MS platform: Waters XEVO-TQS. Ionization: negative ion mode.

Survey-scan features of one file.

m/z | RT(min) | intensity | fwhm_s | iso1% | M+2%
312.401 | 0.24 | 5.3e5 | 14 | - | -
191.059 | 0.27 | 2.6e6 | 10 | - | -
191.187 | 0.27 | 1.4e6 | 12 | - | -
96.794 | 0.27 | 1.3e6 | 14 | - | -
310.672 | 0.27 | 1.1e6 | 84 | - | -
190.675 | 0.27 | 1.1e6 | 14 | - | -
283.203 | 0.27 | 6.6e5 | 14 | - | -
339.677 | 0.31 | 5.3e5 | 10 | - | -
60.546 | 0.34 | 1.2e6 | 14 | - | -
283.267 | 0.34 | 1.1e6 | 22 | - | -
297.034 | 0.37 | 1.6e6 | 8 | - | -
94.553 | 0.41 | 1.5e6 | 8 | - | -
653.329 | 0.41 | 6.2e5 | 10 | - | -
324.759 | 0.44 | 2.7e6 | 12 | - | -
326.295 | 0.44 | 1.2e6 | 27 | - | -
116.839 | 0.44 | 1.0e6 | 14 | - | -
232.874 | 0.44 | 7.7e5 | 18 | - | -
146.809 | 0.48 | 3.5e6 | 22 | - | -
338.781 | 0.48 | 1.5e6 | 16 | - | -
325.591 | 0.48 | 9.5e5 | 12 | - | -
194.837 | 0.51 | 1.6e6 | 33 | - | -
97.050 | 0.51 | 8.6e5 | 29 | - | -
95.065 | 0.58 | 1.9e6 | 20 | - | -
94.809 | 0.58 | 1.8e6 | 20 | - | -
339.357 | 0.58 | 1.2e6 | 71 | - | -
283.523 | 0.58 | 1.0e6 | 27 | - | -
78.670 | 0.58 | 7.0e5 | 24 | - | -
297.226 | 0.58 | 6.9e5 | 20 | - | -
172.616 | 0.58 | 6.9e5 | 12 | - | -
726.823 | 0.58 | 6.8e5 | 16 | - | -
173.193 | 0.58 | 5.0e5 | 22 | - | -
147.065 | 0.61 | 2.1e6 | 18 | - | -
78.926 | 0.61 | 6.7e5 | 39 | - | -
255.157 | 0.65 | 7.0e5 | 16 | - | -
78.606 | 0.65 | 5.5e5 | 18 | - | -
255.413 | 0.68 | 1.1e6 | 22 | - | -
325.655 | 0.68 | 9.3e5 | 41 | - | -
325.527 | 0.71 | 2.0e6 | 29 | - | -
283.395 | 0.71 | 1.2e6 | 33 | - | -
173.001 | 0.71 | 7.8e5 | 16 | - | -
324.887 | 0.75 | 1.8e6 | 14 | - | -
194.645 | 0.75 | 1.7e6 | 10 | - | -
255.285 | 0.75 | 7.1e5 | 16 | - | -
61.058 | 0.78 | 1.9e6 | 18 | - | -
191.251 | 0.78 | 1.1e6 | 27 | - | -
194.453 | 0.78 | 9.4e5 | 14 | - | -
339.549 | 0.78 | 8.6e5 | 24 | - | -
326.231 | 0.78 | 4.9e5 | 14 | - | -
325.463 | 0.82 | 2.0e6 | 35 | - | -
95.321 | 0.82 | 1.1e6 | 29 | - | -
190.867 | 0.82 | 7.0e5 | 16 | - | -
191.187 | 0.82 | 6.5e5 | 16 | - | -
195.093 | 0.85 | 7.6e5 | 10 | - | -
96.986 | 0.85 | 6.6e5 | 35 | - | -
283.075 | 0.85 | 5.8e5 | 14 | - | -
147.322 | 0.88 | 1.1e6 | 31 | - | -
147.386 | 0.88 | 1.0e6 | 16 | - | -
195.285 | 0.88 | 6.0e5 | 16 | - | -
339.037 | 0.92 | 2.3e6 | 12 | - | -
60.610 | 0.92 | 9.6e5 | 45 | - | -
172.937 | 0.92 | 9.5e5 | 16 | - | -
116.903 | 0.92 | 8.0e5 | 45 | - | -
162.755 | 0.92 | 4.3e5 | 16 | - | -
195.221 | 0.95 | 6.6e5 | 45 | - | -
232.938 | 0.95 | 5.4e5 | 18 | - | -
339.613 | 0.99 | 8.4e5 | 24 | - | -
606.466 | 0.99 | 5.4e5 | 14 | - | -
194.709 | 1.02 | 1.8e6 | 18 | - | -
282.883 | 1.02 | 1.1e6 | 14 | - | -
255.221 | 1.02 | 1.0e6 | 37 | - | -
777.718 | 1.02 | 6.1e5 | 14 | - | -
173.129 | 1.05 | 1.7e6 | 14 | - | -
96.922 | 1.05 | 9.5e5 | 29 | - | -
96.730 | 1.05 | 8.3e5 | 35 | - | -
296.777 | 1.05 | 7.8e5 | 12 | - | -
219.234 | 1.09 | 6.5e5 | 16 | - | -
339.421 | 1.12 | 8.5e5 | 37 | - | -
146.489 | 1.16 | 1.9e6 | 8 | - | -
310.864 | 1.16 | 1.5e6 | 43 | - | -
236.972 | 1.16 | 6.7e5 | 18 | - | -
297.034 | 1.19 | 9.9e5 | 77 | - | -
233.130 | 1.19 | 6.6e5 | 14 | - | -
311.440 | 1.22 | 1.4e6 | 12 | - | -
96.602 | 1.22 | 1.3e6 | 10 | - | -
194.453 | 1.22 | 1.1e6 | 18 | - | -
311.312 | 1.26 | 1.8e6 | 24 | - | -
194.517 | 1.26 | 9.8e5 | 49 | - | -
706.593 | 1.26 | 6.0e5 | 18 | - | -
311.376 | 1.29 | 2.0e6 | 18 | - | -
195.029 | 1.33 | 9.3e5 | 39 | - | -
338.845 | 1.33 | 8.8e5 | 33 | - | -
194.581 | 1.33 | 6.8e5 | 12 | - | -
60.866 | 1.36 | 1.0e6 | 27 | - | -
173.001 | 1.36 | 1.0e6 | 18 | - | -
116.839 | 1.36 | 7.4e5 | 22 | - | -
60.674 | 1.39 | 1.4e6 | 33 | - | -
296.906 | 1.39 | 6.1e5 | 35 | - | -
297.162 | 1.43 | 9.7e5 | 41 | - | -
169.094 | 1.46 | 1.6e6 | 22 | - | -
338.973 | 1.46 | 1.6e6 | 12 | - | -
191.123 | 1.46 | 7.6e5 | 29 | - | -
325.527 | 1.50 | 1.4e6 | 37 | - | -
195.093 | 1.50 | 7.6e5 | 35 | - | -
195.285 | 1.50 | 7.3e5 | 24 | - | -
325.591 | 1.50 | 6.1e5 | 22 | - | -
194.773 | 1.53 | 1.0e6 | 71 | - | -
148.154 | 1.56 | 1.6e6 | 27 | - | -
60.802 | 1.56 | 1.4e6 | 20 | - | -
228.967 | 1.56 | 1.2e6 | 24 | - | -
224.933 | 1.56 | 1.1e6 | 14 | - | -
148.090 | 1.60 | 1.7e6 | 29 | - | -
228.519 | 1.60 | 1.6e6 | 12 | - | -
225.254 | 1.60 | 8.9e5 | 14 | - | -
227.431 | 1.63 | 2.8e6 | 16 | - | -
254.837 | 1.63 | 9.8e5 | 20 | - | -
194.581 | 1.63 | 9.5e5 | 16 | - | -
224.805 | 1.63 | 9.0e5 | 47 | - | -
162.691 | 1.63 | 7.1e5 | 12 | - | -
228.455 | 1.67 | 1.7e6 | 20 | - | -
229.928 | 1.67 | 1.6e6 | 16 | - | -
229.672 | 1.67 | 1.4e6 | 35 | - | -
283.267 | 1.67 | 1.3e6 | 33 | - | -
147.962 | 1.67 | 1.1e6 | 43 | - | -
169.030 | 1.67 | 9.8e5 | 18 | - | -
127.085 | 1.67 | 6.8e5 | 20 | - | -
227.879 | 1.70 | 7.2e6 | 10 | - | -
227.943 | 1.70 | 6.9e6 | 16 | - | -
147.898 | 1.70 | 2.2e6 | 12 | - | -
229.800 | 1.70 | 1.7e6 | 16 | - | -
228.903 | 1.70 | 1.6e6 | 35 | - | -
229.736 | 1.70 | 1.3e6 | 22 | - | -
148.346 | 1.70 | 1.2e6 | 16 | - | -
230.120 | 1.70 | 1.1e6 | 31 | - | -
282.947 | 1.70 | 6.1e5 | 35 | - | -
228.007 | 1.73 | 8.5e6 | 12 | - | -
228.071 | 1.73 | 6.7e6 | 29 | - | -
227.815 | 1.73 | 6.4e6 | 18 | - | -
228.199 | 1.73 | 6.4e6 | 10 | - | -
227.751 | 1.73 | 5.9e6 | 18 | - | -
227.623 | 1.73 | 4.7e6 | 20 | - | -
227.559 | 1.73 | 4.6e6 | 12 | - | -
228.327 | 1.73 | 4.2e6 | 14 | - | -
227.495 | 1.73 | 3.7e6 | 14 | - | -
228.263 | 1.73 | 3.6e6 | 20 | - | -
228.391 | 1.73 | 1.9e6 | 41 | - | -
147.578 | 1.73 | 1.8e6 | 12 | - | -
148.026 | 1.73 | 1.7e6 | 24 | - | -
254.901 | 1.73 | 1.5e6 | 18 | - | -
148.218 | 1.73 | 1.2e6 | 33 | - | -
148.282 | 1.73 | 1.1e6 | 45 | - | -
229.992 | 1.73 | 1.0e6 | 20 | - | -
230.184 | 1.73 | 9.7e5 | 27 | - | -
297.098 | 1.73 | 8.7e5 | 35 | - | -
96.922 | 1.73 | 6.8e5 | 18 | - | -
326.167 | 1.73 | 6.2e5 | 12 | - | -
227.687 | 1.77 | 5.4e6 | 20 | - | -
147.706 | 1.77 | 1.5e6 | 27 | - | -
313.105 | 1.77 | 8.2e5 | 24 | - | -
255.093 | 1.77 | 6.5e5 | 22 | - | -
324.630 | 1.80 | 1.7e6 | 24 | - | -
60.994 | 1.80 | 1.5e6 | 16 | - | -
230.056 | 1.80 | 1.4e6 | 22 | - | -
324.695 | 1.80 | 1.3e6 | 39 | - | -
228.711 | 1.80 | 1.1e6 | 20 | - | -
225.125 | 1.80 | 7.7e5 | 12 | - | -
97.114 | 1.80 | 7.6e5 | 14 | - | -
232.681 | 1.80 | 7.5e5 | 12 | - | -
95.129 | 1.84 | 2.3e6 | 16 | - | -
147.642 | 1.84 | 1.9e6 | 16 | - | -
61.186 | 1.84 | 1.5e6 | 16 | - | -
147.834 | 1.84 | 1.4e6 | 29 | - | -
848.714 | 1.84 | 1.2e6 | 16 | - | -
338.781 | 1.84 | 9.6e5 | 31 | - | -
172.616 | 1.84 | 6.6e5 | 18 | - | -
60.610 | 1.87 | 8.4e5 | 10 | - | -
312.849 | 1.87 | 8.4e5 | 18 | - | -
327.128 | 1.87 | 7.2e5 | 14 | - | -
311.376 | 1.90 | 2.3e6 | 10 | - | -
172.809 | 1.90 | 1.0e6 | 22 | - | -
233.194 | 1.90 | 7.6e5 | 20 | - | -
94.745 | 1.94 | 2.3e6 | 8 | - | -
206.812 | 1.94 | 2.0e6 | 18 | - | -
207.132 | 1.94 | 1.3e6 | 20 | - | -
310.736 | 1.94 | 1.2e6 | 10 | - | -
834.246 | 1.94 | 1.1e6 | 20 | - | -
126.893 | 1.94 | 9.4e5 | 24 | - | -
207.004 | 1.97 | 1.7e6 | 18 | - | -
206.876 | 1.97 | 1.6e6 | 16 | - | -
207.260 | 1.97 | 1.6e6 | 14 | - | -
339.293 | 1.97 | 1.4e6 | 20 | - | -
169.287 | 1.97 | 1.2e6 | 43 | - | -
296.841 | 1.97 | 1.1e6 | 22 | - | -
206.619 | 1.97 | 1.0e6 | 18 | - | -
213.023 | 1.97 | 9.6e5 | 43 | - | -
207.068 | 2.01 | 2.2e6 | 18 | - | -
206.748 | 2.01 | 1.7e6 | 16 | - | -
206.940 | 2.01 | 1.6e6 | 12 | - | -
147.770 | 2.01 | 1.4e6 | 29 | - | -
207.324 | 2.01 | 1.4e6 | 20 | - | -
97.050 | 2.01 | 1.2e6 | 29 | - | -
172.873 | 2.01 | 1.0e6 | 31 | - | -
95.321 | 2.01 | 1.0e6 | 14 | - | -
60.738 | 2.01 | 9.2e5 | 22 | - | -
582.907 | 2.04 | 8.6e5 | 27 | - | -
207.196 | 2.07 | 1.8e6 | 20 | - | -
96.858 | 2.07 | 1.2e6 | 18 | - | -
339.037 | 2.07 | 1.2e6 | 31 | - | -
135.923 | 2.07 | 1.1e6 | 14 | - | -
132.913 | 2.11 | 8.1e5 | 10 | - | -
296.970 | 2.14 | 1.1e6 | 69 | - | -
756.848 | 2.14 | 1.1e6 | 20 | - | -
146.745 | 2.18 | 4.0e6 | 29 | - | -
61.122 | 2.18 | 1.8e6 | 41 | - | -
283.203 | 2.18 | 1.0e6 | 20 | - | -
213.151 | 2.18 | 9.6e5 | 14 | - | -
311.440 | 2.21 | 1.2e6 | 45 | - | -
135.987 | 2.21 | 1.1e6 | 45 | - | -
224.677 | 2.21 | 9.2e5 | 20 | - | -
173.001 | 2.24 | 1.1e6 | 24 | - | -
146.489 | 2.28 | 2.7e6 | 20 | - | -
96.986 | 2.28 | 1.3e6 | 20 | - | -
96.922 | 2.28 | 1.3e6 | 31 | - | -
134.834 | 2.28 | 1.1e6 | 20 | - | -
136.179 | 2.28 | 8.3e5 | 16 | - | -
168.774 | 2.31 | 2.7e6 | 37 | - | -
169.030 | 2.31 | 1.8e6 | 18 | - | -
283.139 | 2.31 | 1.1e6 | 29 | - | -
226.854 | 2.31 | 1.0e6 | 18 | - | -
126.765 | 2.31 | 9.2e5 | 55 | - | -
325.975 | 2.31 | 8.4e5 | 12 | - | -
514.275 | 2.34 | 4.8e6 | 8 | - | -
514.467 | 2.34 | 4.6e6 | 6 | - | -
514.531 | 2.34 | 3.3e6 | 8 | - | -
514.339 | 2.34 | 3.1e6 | 10 | - | -
61.443 | 2.34 | 2.3e6 | 18 | - | -
514.915 | 2.34 | 2.1e6 | 8 | - | -
515.043 | 2.34 | 1.4e6 | 10 | - | -
310.672 | 2.34 | 1.3e6 | 14 | - | -
325.527 | 2.34 | 1.3e6 | 20 | - | -
212.959 | 2.34 | 1.3e6 | 27 | - | -
229.864 | 2.34 | 1.0e6 | 22 | - | -
338.781 | 2.38 | 1.6e6 | 33 | - | -
206.812 | 2.38 | 1.2e6 | 12 | - | -
254.901 | 2.38 | 1.2e6 | 12 | - | -
135.090 | 2.38 | 8.0e5 | 16 | - | -
168.838 | 2.41 | 2.2e6 | 35 | - | -
297.162 | 2.41 | 2.0e6 | 14 | - | -
311.376 | 2.41 | 1.4e6 | 14 | - | -
212.575 | 2.41 | 1.4e6 | 10 | - | -
324.695 | 2.41 | 1.2e6 | 10 | - | -
190.995 | 2.41 | 9.0e5 | 22 | - | -
168.454 | 2.45 | 1.8e6 | 12 | - | -
212.831 | 2.45 | 1.4e6 | 16 | - | -
126.573 | 2.45 | 1.2e6 | 35 | - | -
379.182 | 2.45 | 1.1e6 | 18 | - | -
172.488 | 2.45 | 1.1e6 | 20 | - | -
94.937 | 2.48 | 2.4e6 | 24 | - | -
96.794 | 2.48 | 9.3e5 | 35 | - | -
212.703 | 2.48 | 8.6e5 | 10 | - | -
169.287 | 2.51 | 1.4e6 | 43 | - | -
339.101 | 2.51 | 1.4e6 | 24 | - | -
136.115 | 2.51 | 7.7e5 | 29 | - | -
60.674 | 2.55 | 2.0e6 | 33 | - | -
169.222 | 2.55 | 1.9e6 | 59 | - | -
172.937 | 2.55 | 1.5e6 | 22 | - | -
339.229 | 2.55 | 1.4e6 | 43 | - | -
800.573 | 2.55 | 1.3e6 | 22 | - | -
258.935 | 2.55 | 7.9e5 | 12 | - | -
134.578 | 2.58 | 9.6e5 | 14 | - | -
162.883 | 2.58 | 8.7e5 | 16 | - | -
219.234 | 2.62 | 9.7e5 | 35 | - | -
163.139 | 2.62 | 8.3e5 | 14 | - | -
148.026 | 2.62 | 6.9e5 | 18 | - | -
97.178 | 2.62 | 6.7e5 | 16 | - | -
60.738 | 2.65 | 2.2e6 | 14 | - | -
60.610 | 2.65 | 2.0e6 | 10 | - | -
339.293 | 2.65 | 1.6e6 | 35 | - | -
60.546 | 2.65 | 1.4e6 | 39 | - | -
324.695 | 2.65 | 1.4e6 | 73 | - | -
338.845 | 2.65 | 1.2e6 | 24 | - | -
339.037 | 2.65 | 1.0e6 | 27 | - | -
224.613 | 2.65 | 1.0e6 | 24 | - | -
229.928 | 2.65 | 8.0e5 | 29 | - | -
147.258 | 2.68 | 3.2e6 | 16 | - | -
218.850 | 2.68 | 1.3e6 | 14 | - | -
218.658 | 2.68 | 8.0e5 | 16 | - | -
162.627 | 2.68 | 6.8e5 | 10 | - | -
147.065 | 2.72 | 5.2e6 | 20 | - | -
283.011 | 2.72 | 1.3e6 | 37 | - | -
135.923 | 2.72 | 1.3e6 | 35 | - | -
61.058 | 2.72 | 1.2e6 | 61 | - | -
162.499 | 2.72 | 7.4e5 | 14 | - | -
228.263 | 2.75 | 2.4e6 | 39 | - | -
147.322 | 2.75 | 2.1e6 | 14 | - | -
311.248 | 2.75 | 1.6e6 | 43 | - | -
283.459 | 2.75 | 1.3e6 | 35 | - | -
173.065 | 2.75 | 8.9e5 | 16 | - | -
135.667 | 2.79 | 1.6e6 | 31 | - | -
172.873 | 2.79 | 1.2e6 | 27 | - | -
147.514 | 2.79 | 8.8e5 | 20 | - | -
325.463 | 2.82 | 1.9e6 | 39 | - | -
219.106 | 2.82 | 1.5e6 | 27 | - | -
62.339 | 2.82 | 1.5e6 | 20 | - | -
135.795 | 2.82 | 1.4e6 | 29 | - | -
172.616 | 2.82 | 1.1e6 | 20 | - | -
218.978 | 2.82 | 1.1e6 | 16 | - | -
212.895 | 2.82 | 6.6e5 | 14 | - | -
324.823 | 2.85 | 2.0e6 | 31 | - | -
233.002 | 2.85 | 1.3e6 | 14 | - | -
296.777 | 2.85 | 1.1e6 | 22 | - | -
255.157 | 2.85 | 1.0e6 | 22 | - | -
116.967 | 2.89 | 1.6e6 | 18 | - | -
296.906 | 2.89 | 1.3e6 | 35 | - | -
135.474 | 2.89 | 1.2e6 | 18 | - | -
168.454 | 2.89 | 9.1e5 | 12 | - | -
310.864 | 2.92 | 1.8e6 | 55 | - | -
148.154 | 2.92 | 9.1e5 | 27 | - | -
172.745 | 2.92 | 8.9e5 | 14 | - | -
325.015 | 2.96 | 2.6e6 | 8 | - | -
325.335 | 2.96 | 2.3e6 | 39 | - | -
324.759 | 2.96 | 2.0e6 | 108 | - | -
126.509 | 2.96 | 7.8e5 | 35 | - | -
283.523 | 2.99 | 1.9e6 | 14 | - | -
173.129 | 2.99 | 1.1e6 | 31 | - | -
168.774 | 3.02 | 2.5e6 | 8 | - | -
95.257 | 3.02 | 1.4e6 | 65 | - | -
228.327 | 3.06 | 1.5e6 | 8 | - | -
283.139 | 3.06 | 1.4e6 | 22 | - | -
228.967 | 3.06 | 1.3e6 | 20 | - | -
310.736 | 3.06 | 1.0e6 | 22 | - | -
135.731 | 3.06 | 9.6e5 | 14 | - | -
60.994 | 3.09 | 1.3e6 | 69 | - | -
61.251 | 3.09 | 1.2e6 | 22 | - | -
325.527 | 3.13 | 1.1e6 | 16 | - | -
224.741 | 3.13 | 8.8e5 | 14 | - | -
338.909 | 3.16 | 1.6e6 | 31 | - | -
96.794 | 3.16 | 1.2e6 | 16 | - | -
297.162 | 3.16 | 1.2e6 | 65 | - | -
224.933 | 3.16 | 1.1e6 | 24 | - | -
135.603 | 3.16 | 9.2e5 | 31 | - | -
136.051 | 3.16 | 7.5e5 | 16 | - | -
339.357 | 3.19 | 1.4e6 | 51 | - | -
168.518 | 3.19 | 1.4e6 | 67 | - | -
190.867 | 3.19 | 7.3e5 | 20 | - | -
218.786 | 3.23 | 8.1e5 | 24 | - | -
311.056 | 3.26 | 2.1e6 | 20 | - | -
94.489 | 3.26 | 1.5e6 | 10 | - | -
297.034 | 3.26 | 1.4e6 | 8 | - | -
229.096 | 3.26 | 1.4e6 | 27 | - | -
169.351 | 3.26 | 1.3e6 | 22 | - | -
212.767 | 3.26 | 7.7e5 | 12 | - | -
219.234 | 3.26 | 5.7e5 | 24 | - | -
310.928 | 3.30 | 2.0e6 | 31 | - | -
147.130 | 3.33 | 4.2e6 | 22 | - | -
310.800 | 3.33 | 1.2e6 | 80 | - | -
135.667 | 3.33 | 1.1e6 | 33 | - | -
135.859 | 3.33 | 8.5e5 | 18 | - | -
283.267 | 3.33 | 7.4e5 | 12 | - | -
60.738 | 3.36 | 1.1e6 | 96 | - | -
136.115 | 3.36 | 9.5e5 | 37 | - | -
61.379 | 3.36 | 5.1e5 | 14 | - | -
172.745 | 3.40 | 1.4e6 | 51 | - | -
296.970 | 3.40 | 1.0e6 | 24 | - | -
126.765 | 3.40 | 7.9e5 | 14 | - | -
94.873 | 3.43 | 2.4e6 | 29 | - | -
62.339 | 3.43 | 1.3e6 | 12 | - | -
283.203 | 3.43 | 1.1e6 | 16 | - | -
172.680 | 3.43 | 1.1e6 | 31 | - | -
254.965 | 3.43 | 1.0e6 | 18 | - | -
127.021 | 3.43 | 1.0e6 | 22 | - | -
297.098 | 3.47 | 1.6e6 | 16 | - | -
168.454 | 3.47 | 1.6e6 | 18 | - | -
126.957 | 3.47 | 9.7e5 | 33 | - | -
136.179 | 3.50 | 1.5e6 | 63 | - | -
233.258 | 3.50 | 1.2e6 | 10 | - | -
194.773 | 3.50 | 9.5e5 | 12 | - | -
283.459 | 3.50 | 9.0e5 | 12 | - | -
126.829 | 3.50 | 8.7e5 | 35 | - | -
95.065 | 3.53 | 1.8e6 | 131 | - | -
233.066 | 3.53 | 7.2e5 | 31 | - | -
94.617 | 3.57 | 1.9e6 | 49 | - | -
297.226 | 3.57 | 1.3e6 | 41 | - | -
148.154 | 3.57 | 1.0e6 | 22 | - | -
325.527 | 3.60 | 1.5e6 | 47 | - | -
95.257 | 3.60 | 1.1e6 | 59 | - | -
297.290 | 3.60 | 1.0e6 | 31 | - | -
127.085 | 3.60 | 7.4e5 | 22 | - | -
147.962 | 3.64 | 8.6e5 | 31 | - | -
61.251 | 3.64 | 8.5e5 | 14 | - | -
227.559 | 3.67 | 1.9e6 | 31 | - | -
61.058 | 3.67 | 1.9e6 | 20 | - | -
172.937 | 3.67 | 9.9e5 | 33 | - | -
311.504 | 3.67 | 9.5e5 | 24 | - | -
94.745 | 3.70 | 2.3e6 | 18 | - | -
94.809 | 3.70 | 2.3e6 | 27 | - | -
94.489 | 3.70 | 1.7e6 | 22 | - | -
339.037 | 3.70 | 1.3e6 | 59 | - | -
60.610 | 3.70 | 6.4e5 | 22 | - | -
94.425 | 3.70 | 5.9e5 | 18 | - | -
60.994 | 3.74 | 1.2e6 | 14 | - | -
